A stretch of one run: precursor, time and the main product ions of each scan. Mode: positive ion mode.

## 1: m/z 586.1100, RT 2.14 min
strong (>30%): 271.032 156.011 314.995
medium (5-30%): 272.034 108.044 315.998 157.015
weak (<5%): 316.991 92.049 116.028

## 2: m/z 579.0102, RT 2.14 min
strong (>30%): 345.000 308.987
medium (5-30%): 363.010 156.011 272.001 326.988 579.003 346.002 301.073 290.011

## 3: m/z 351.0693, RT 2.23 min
strong (>30%): 351.069 205.085
medium (5-30%): 173.095 90.977 206.088
weak (<5%): 287.107 174.098 282.906 300.915 342.377

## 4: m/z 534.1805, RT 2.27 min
strong (>30%): 212.107 256.097
medium (5-30%): 534.178 238.087 262.923 115.043 64.910 63.889

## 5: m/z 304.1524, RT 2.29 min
strong (>30%): 304.154 90.977
medium (5-30%): 276.123
weak (<5%): 262.750 277.129 289.267 224.946 81.024

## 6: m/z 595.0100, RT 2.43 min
strong (>30%): 308.999 310.002
medium (5-30%): 307.002 308.005 310.996

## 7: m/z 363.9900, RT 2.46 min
strong (>30%): 358.989 350.123 332.113
medium (5-30%): 57.070 149.024 340.977 359.992 332.147 272.090 351.126

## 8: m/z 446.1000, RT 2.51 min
strong (>30%): 446.105
medium (5-30%): 286.131 254.142 253.133 269.129 225.139
weak (<5%): 255.145 162.091 285.123 225.103

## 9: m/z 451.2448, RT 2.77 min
strong (>30%): 350.124 332.113
medium (5-30%): 351.128 333.117
weak (<5%): 194.117 350.082 332.152 74.097

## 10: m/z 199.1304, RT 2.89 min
strong (>30%): 128.951 146.961 125.003 199.131 74.097 135.945 158.962
medium (5-30%): 158.003 106.992 88.969

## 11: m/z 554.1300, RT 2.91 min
strong (>30%): 270.112
medium (5-30%): 271.116 90.977 242.117 214.085 198.092 220.934
weak (<5%): 350.892 425.226 61.063

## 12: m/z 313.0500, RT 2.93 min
strong (>30%): 58.066 204.044 313.051 124.087
medium (5-30%): 142.006 189.972 248.901 205.046 268.097 59.069

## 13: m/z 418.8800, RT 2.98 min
strong (>30%): 90.977 150.091
medium (5-30%): 282.905 247.011 156.012 71.086 220.936

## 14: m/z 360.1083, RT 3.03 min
strong (>30%): 332.076 314.064
medium (5-30%): 333.080 315.071 224.940 283.043 265.250 97.125 95.891 291.828

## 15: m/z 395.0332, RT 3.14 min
strong (>30%): 385.049 367.039
medium (5-30%): 386.054 368.041 355.045 370.025 349.029 364.138
weak (<5%): 352.014 62.982

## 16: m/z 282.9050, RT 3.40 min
strong (>30%): 232.928 89.060 197.012 228.101 163.076 166.013 89.960

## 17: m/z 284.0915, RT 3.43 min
strong (>30%): 284.091
medium (5-30%): 156.011 80.948 90.977 89.059 197.012 266.895 182.217 276.877 133.085

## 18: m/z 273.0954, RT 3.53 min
strong (>30%): 200.107 228.102 232.929 244.096 84.960 250.939 273.096
medium (5-30%): 172.112 192.911 201.110

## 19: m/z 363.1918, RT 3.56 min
strong (>30%): 290.102 272.091
medium (5-30%): 291.105 273.094 90.977
weak (<5%): 149.024 228.103 318.134 158.964 57.070

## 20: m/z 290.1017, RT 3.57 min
strong (>30%): 290.102 90.977 272.091
medium (5-30%): 220.935 273.094 228.102 200.107
weak (<5%): 244.097 132.101 150.113

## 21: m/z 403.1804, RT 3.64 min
strong (>30%): 330.097 312.086 74.097
medium (5-30%): 284.091 312.122 331.100 358.129 313.089 266.081 302.103

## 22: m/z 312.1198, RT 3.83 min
strong (>30%): 266.081 284.092
medium (5-30%): 312.122 267.085 248.900 156.077 156.011 288.927 266.911 84.960

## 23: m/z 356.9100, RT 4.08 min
strong (>30%): 90.977 220.935
medium (5-30%): 288.921 266.081 330.097 312.087
weak (<5%): 80.948 295.751 64.978 213.107

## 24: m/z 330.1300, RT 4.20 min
strong (>30%): 284.091 268.097 302.100
medium (5-30%): 286.107 90.977 285.095 207.124 124.087 303.107 80.948

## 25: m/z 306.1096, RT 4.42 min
strong (>30%): 306.110
medium (5-30%): 90.977
weak (<5%): 107.967 136.827 201.910 68.089 105.054

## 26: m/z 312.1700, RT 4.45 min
strong (>30%): 267.112 266.081 284.091
medium (5-30%): 268.116 267.085 248.901 285.095
weak (<5%): 266.912 156.077 80.948

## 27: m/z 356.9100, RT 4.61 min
strong (>30%): 90.977 220.935
medium (5-30%): 266.081 288.922 284.091 330.098
weak (<5%): 312.087 221.937 80.948 289.707

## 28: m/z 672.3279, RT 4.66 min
strong (>30%): 268.097 314.138
medium (5-30%): 269.100 286.107 315.141
weak (<5%): 287.110

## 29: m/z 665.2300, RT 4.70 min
strong (>30%): 352.094 336.120
medium (5-30%): 353.097 337.123

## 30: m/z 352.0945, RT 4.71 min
strong (>30%): 333.112 352.091 342.118 319.096
medium (5-30%): 268.096 305.080 328.102 314.085 90.977 316.086

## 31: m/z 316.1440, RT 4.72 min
strong (>30%): 269.100
medium (5-30%): 287.110 270.102 268.097
weak (<5%): 288.113 286.107

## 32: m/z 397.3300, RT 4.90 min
strong (>30%): 379.314 380.317
medium (5-30%): 80.948 64.978
weak (<5%): 192.940 69.045 256.282 124.114 52.035

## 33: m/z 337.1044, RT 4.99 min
strong (>30%): 337.104
weak (<5%): 80.948

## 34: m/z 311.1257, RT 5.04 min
strong (>30%): 142.939 311.126
medium (5-30%): 266.082 156.077
weak (<5%): 284.091 167.034

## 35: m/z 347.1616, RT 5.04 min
strong (>30%): 347.162
medium (5-30%): 80.948 90.977
weak (<5%): 341.130 297.738 341.181 190.952 135.044 60.074

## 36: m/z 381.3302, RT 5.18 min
strong (>30%): 381.330
medium (5-30%): 129.048 145.043 90.977 363.319
weak (<5%): 153.194 346.271 225.947 114.108

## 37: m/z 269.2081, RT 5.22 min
strong (>30%): 269.209
medium (5-30%): 57.070 95.085 80.948 90.977
weak (<5%): 153.127 156.952 108.075 81.070 69.070

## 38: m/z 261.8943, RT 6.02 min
strong (>30%): 194.011 196.007 176.000
medium (5-30%): 170.995 177.996 238.001 239.996 201.078 203.094 152.984

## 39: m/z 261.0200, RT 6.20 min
strong (>30%): 194.011 176.001 238.001
medium (5-30%): 170.995 195.014 152.984 219.990 107.060 244.120
weak (<5%): 144.122

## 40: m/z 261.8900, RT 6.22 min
strong (>30%): 194.011 196.006 176.000 170.995
medium (5-30%): 177.996 238.001 172.990 239.996 152.984 154.980

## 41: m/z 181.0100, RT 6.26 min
strong (>30%): 116.972 139.988
medium (5-30%): 140.996 164.082 98.961 125.972
weak (<5%): 57.935 139.098 148.962 117.980

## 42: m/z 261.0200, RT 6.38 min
strong (>30%): 194.011 176.001 238.001
medium (5-30%): 170.995 152.985 195.014 128.984
weak (<5%): 219.124 201.077 219.990

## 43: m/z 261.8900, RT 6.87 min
strong (>30%): 194.011 196.006 176.000
medium (5-30%): 177.996 170.995 238.001 239.996 152.984 195.014 172.991

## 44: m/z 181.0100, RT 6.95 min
strong (>30%): 116.972 139.988
medium (5-30%): 140.996 164.082 98.961 125.972
weak (<5%): 148.962 117.981 57.935 114.956

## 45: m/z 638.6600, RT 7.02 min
strong (>30%): 310.308 309.325
medium (5-30%): 327.336 311.313 593.599 59.050 594.600
weak (<5%): 338.335 398.155 141.832

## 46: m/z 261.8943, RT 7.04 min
strong (>30%): 194.011 196.006 238.001 176.000
medium (5-30%): 177.996 170.995 239.995 152.984 172.990 195.014

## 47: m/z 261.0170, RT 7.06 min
strong (>30%): 194.011 176.000 238.002
medium (5-30%): 170.994 152.985
weak (<5%): 195.014 107.060 177.003 178.988 219.989

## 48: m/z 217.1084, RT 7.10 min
strong (>30%): 153.937 151.941 217.107 133.930 135.926
medium (5-30%): 176.081 175.098 134.071 136.050 176.953

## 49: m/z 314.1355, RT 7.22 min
strong (>30%): 268.097 286.108
medium (5-30%): 269.100 272.150 287.111
weak (<5%): 124.087 249.870 64.978 267.881 256.120

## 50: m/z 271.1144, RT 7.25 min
strong (>30%): 271.115 230.140 231.124
medium (5-30%): 148.086 180.952
weak (<5%): 225.109 149.070 182.947 239.743 148.815

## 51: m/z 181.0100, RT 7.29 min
strong (>30%): 116.972 139.988
medium (5-30%): 140.996 98.961 164.082 125.972 140.082
weak (<5%): 138.103 141.066 139.098

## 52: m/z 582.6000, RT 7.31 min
strong (>30%): 282.278 281.295
medium (5-30%): 299.305 537.534 283.282
weak (<5%): 64.978 300.307 205.140 110.852 121.029

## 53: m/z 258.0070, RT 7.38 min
strong (>30%): 87.977 104.008
medium (5-30%): 190.020 147.014 105.004 107.061 90.977
weak (<5%): 148.009 161.970 124.087

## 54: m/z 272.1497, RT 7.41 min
strong (>30%): 272.150 230.140
medium (5-30%): 231.124 232.069 124.087 162.998 64.978 231.144
weak (<5%): 149.071 232.127

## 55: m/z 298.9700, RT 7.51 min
strong (>30%): 162.998 90.977
medium (5-30%): 184.889 104.008 87.977 190.020
weak (<5%): 133.086 230.986 89.060 164.001

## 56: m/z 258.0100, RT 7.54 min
strong (>30%): 87.977 104.008
medium (5-30%): 190.020 147.014 105.004 90.977 80.948
weak (<5%): 148.009 155.964

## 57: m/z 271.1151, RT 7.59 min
strong (>30%): 230.140 271.115 231.124
medium (5-30%): 135.003 149.071 162.998
weak (<5%): 90.977 124.087 64.978 189.113

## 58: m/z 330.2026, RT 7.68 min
strong (>30%): 207.124 124.087 165.114
medium (5-30%): 166.098 208.128 148.087 90.977 83.061
weak (<5%): 166.117 125.071

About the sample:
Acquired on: Q Exactive
Preparation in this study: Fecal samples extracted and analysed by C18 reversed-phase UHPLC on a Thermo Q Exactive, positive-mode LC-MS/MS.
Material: standard mix
Run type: standard
Project: ONR MouseStudy
